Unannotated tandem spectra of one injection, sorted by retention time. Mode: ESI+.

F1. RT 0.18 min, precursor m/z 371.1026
93.8967;0.20
93.9096;0.16
93.9466;0.13
93.9940;0.15
131.1414;0.17
195.8805;0.15
195.9608;0.21
196.0181;0.12
196.0999;0.12
200.1667;0.14
340.8890;0.23
340.9280;0.35
343.0391;0.17
355.0700;1.00

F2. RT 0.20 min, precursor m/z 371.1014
93.8984;0.23
93.9030;0.17
93.9557;0.19
120.0621;0.18
196.0941;0.15
200.1678;0.18
270.1391;0.19
283.6852;0.38
340.8733;0.30
340.9004;0.31
340.9485;0.17
343.0531;0.17
352.8346;0.20
355.0700;1.00

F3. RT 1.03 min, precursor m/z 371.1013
93.9178;0.11
93.9497;0.10
93.9719;0.11
94.0165;0.10
120.0624;0.10
195.9233;0.10
196.0147;0.13
200.1600;0.14
270.1408;0.16
283.6851;0.21
340.8562;0.35
343.0542;0.12
352.8375;0.13
355.0701;1.00

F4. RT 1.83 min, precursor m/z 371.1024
93.9055;0.14
93.9125;0.09
93.9583;0.10
94.0306;0.09
120.0521;0.09
195.9056;0.10
195.9816;0.10
196.0843;0.08
200.1619;0.10
270.1170;0.09
340.8615;0.31
343.0533;0.10
352.8035;0.12
355.0700;1.00

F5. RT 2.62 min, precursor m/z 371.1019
93.9307;0.10
93.9370;0.12
93.9507;0.13
93.9779;0.08
93.9900;0.10
94.0388;0.09
196.0509;0.11
196.1669;0.08
200.1579;0.11
270.1569;0.12
340.8705;0.32
343.0389;0.09
352.8586;0.11
355.0705;1.00

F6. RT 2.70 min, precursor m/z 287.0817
93.9348;0.06
93.9614;0.09
93.9823;0.06
93.9998;0.06
94.0307;0.07
94.0363;0.10
177.0676;1.00
196.0119;0.09
196.0253;0.06
196.1474;0.08
196.1771;0.06
196.2495;0.07
200.1582;0.08
270.1477;0.08

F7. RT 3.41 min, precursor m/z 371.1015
93.9414;0.15
93.9675;0.11
93.9898;0.09
94.0089;0.09
94.0356;0.10
120.0530;0.11
196.1021;0.11
196.1772;0.10
200.1588;0.09
270.1180;0.13
340.8884;0.29
343.0527;0.11
352.8076;0.11
355.0701;1.00

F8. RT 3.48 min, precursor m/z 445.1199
120.0639;0.11
195.9783;0.11
196.0604;0.17
196.1196;0.11
196.1591;0.12
200.1574;0.14
270.1421;0.12
324.2080;0.10
340.8553;0.37
341.0191;0.10
343.0524;0.13
348.9329;0.11
352.8408;0.13
429.0884;1.00

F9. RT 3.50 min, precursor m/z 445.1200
120.0619;0.12
142.8821;0.08
195.9949;0.11
196.1102;0.12
196.2033;0.10
200.1567;0.11
270.1374;0.13
283.6849;0.21
324.1253;0.09
340.8657;0.40
343.0371;0.13
352.8310;0.18
409.2061;0.12
429.0887;1.00

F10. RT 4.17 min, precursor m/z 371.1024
93.9360;0.17
93.9721;0.11
93.9860;0.12
94.8688;0.11
120.0688;0.11
142.8921;0.10
196.0401;0.19
196.0979;0.11
200.1585;0.13
270.1531;0.15
340.8785;0.40
343.0570;0.15
352.8495;0.16
355.0693;1.00

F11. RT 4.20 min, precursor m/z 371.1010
93.9247;0.12
93.9304;0.12
93.9445;0.13
93.9557;0.12
93.9718;0.13
93.9837;0.12
195.9565;0.14
196.0378;0.15
196.1547;0.14
200.1583;0.16
270.1610;0.13
340.8678;0.37
352.8636;0.11
355.0703;1.00

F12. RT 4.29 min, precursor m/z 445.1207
195.9198;0.13
195.9404;0.15
196.0251;0.17
196.0424;0.12
196.1336;0.16
200.1592;0.21
270.1342;0.18
324.0297;0.13
340.8404;0.51
341.0156;0.12
343.0425;0.15
352.8245;0.15
409.1964;0.16
429.0890;1.00

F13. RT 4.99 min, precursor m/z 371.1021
93.8984;0.14
93.9065;0.17
93.9268;0.14
93.9327;0.19
93.9504;0.17
120.0756;0.13
131.1560;0.14
195.9030;0.15
195.9785;0.13
200.1603;0.18
270.1693;0.17
340.8727;0.50
343.0578;0.16
355.0705;1.00

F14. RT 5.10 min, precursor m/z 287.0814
93.9122;0.07
93.9172;0.08
93.9384;0.07
93.9477;0.09
93.9766;0.06
93.9989;0.08
94.0257;0.07
120.0797;0.05
177.0675;1.00
195.9555;0.05
195.9811;0.07
196.0796;0.08
200.1592;0.10
270.1731;0.06

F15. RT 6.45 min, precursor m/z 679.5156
196.0147;0.14
196.0355;0.16
200.1585;0.18
270.1473;0.18
340.8664;0.15
340.9116;0.48
343.0516;0.17
352.8444;0.19
409.2106;0.17
435.3334;0.15
466.9291;0.28
571.5470;0.38
661.5016;1.00
672.3806;0.35

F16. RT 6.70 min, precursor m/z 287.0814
93.9181;0.07
93.9316;0.10
93.9449;0.10
93.9513;0.08
93.9756;0.07
94.0042;0.07
120.0600;0.07
177.0675;1.00
195.9428;0.06
195.9637;0.07
196.1017;0.07
196.1818;0.06
200.1562;0.10
270.1325;0.09

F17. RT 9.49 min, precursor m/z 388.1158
195.9714;0.12
195.9917;0.12
196.0230;0.11
196.0623;0.09
196.0843;0.09
196.1520;0.14
196.2310;0.11
200.1560;0.16
270.1740;0.11
340.9208;0.43
342.1115;0.22
343.0518;0.13
352.8776;0.15
373.0927;1.00

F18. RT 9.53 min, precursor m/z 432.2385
120.0717;0.10
195.9667;0.08
196.0511;0.09
196.1657;0.09
196.2469;0.08
200.1530;0.09
270.1597;0.11
281.1051;0.07
340.9046;0.33
341.0158;0.08
343.0617;0.12
352.8592;0.13
387.1806;1.00
409.2363;0.07

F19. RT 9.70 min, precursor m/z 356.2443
93.9357;0.08
93.9406;0.06
93.9754;0.09
93.9822;0.07
120.0605;0.06
196.1012;0.06
196.1273;0.07
196.1511;0.06
196.2318;0.06
200.1519;0.08
270.1351;0.08
311.1857;1.00
340.9606;0.18
352.8275;0.08

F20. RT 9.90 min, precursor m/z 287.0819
93.9484;0.20
93.9556;0.15
93.9616;0.15
93.9712;0.11
94.0049;0.17
94.0137;0.13
120.0662;0.15
177.0675;1.00
195.9875;0.14
196.0063;0.13
196.0833;0.13
196.1046;0.12
200.1534;0.14
270.1486;0.17

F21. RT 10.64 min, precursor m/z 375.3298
93.9700;0.15
93.9791;0.19
93.9931;0.15
94.0041;0.19
94.0341;0.15
120.0452;0.14
196.0758;0.16
200.1531;0.18
211.2047;0.22
270.1029;0.22
313.2377;1.00
340.9579;0.56
343.0582;0.17
352.7855;0.18

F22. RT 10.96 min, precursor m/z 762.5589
196.0505;0.14
196.1298;0.22
196.1872;0.14
196.2130;0.15
200.1524;0.19
270.1365;0.18
340.9739;0.56
343.0331;0.22
352.8294;0.16
409.1984;0.17
466.9065;0.28
571.5255;0.40
672.3397;0.37
745.5323;1.00

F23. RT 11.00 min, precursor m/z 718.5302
196.0969;0.10
196.1271;0.09
196.1844;0.12
196.2517;0.12
200.1542;0.14
270.1782;0.12
340.9141;0.10
340.9652;0.41
343.0354;0.14
352.8864;0.15
466.9092;0.20
571.6160;0.25
672.3457;0.23
701.5056;1.00

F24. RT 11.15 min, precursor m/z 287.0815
94.0305;0.18
94.0377;0.09
94.0813;0.13
94.0907;0.11
94.1066;0.11
120.0637;0.11
142.8855;0.10
168.0978;0.10
177.0675;1.00
196.1551;0.11
196.2356;0.18
200.1531;0.13
270.1414;0.14
283.6852;0.20

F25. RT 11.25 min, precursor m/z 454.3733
120.0771;0.06
196.1046;0.08
196.1456;0.06
196.1557;0.06
196.1890;0.05
196.2527;0.07
200.1547;0.08
270.1731;0.08
340.9940;0.16
341.0476;0.06
343.0304;0.07
352.8786;0.08
409.2530;0.05
437.3474;1.00

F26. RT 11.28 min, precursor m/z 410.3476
120.0617;0.12
142.8823;0.09
196.1382;0.13
196.1656;0.08
196.1742;0.08
196.2242;0.12
196.2417;0.08
200.1528;0.15
270.1370;0.13
324.1884;0.07
341.0032;0.46
343.0274;0.16
352.8316;0.17
393.3213;1.00

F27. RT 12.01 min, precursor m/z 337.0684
93.9657;0.20
93.9800;0.14
94.0090;0.14
94.0182;0.14
120.0680;0.14
196.1031;0.17
196.2052;0.13
196.2364;0.13
200.1496;0.17
270.1522;0.17
283.6848;0.29
308.0650;0.25
309.0697;0.27
337.0681;1.00

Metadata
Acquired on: LTQ Orbitrap
Run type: blank
Method: positive ionization, DDA, LTQ Orbitrap
Study: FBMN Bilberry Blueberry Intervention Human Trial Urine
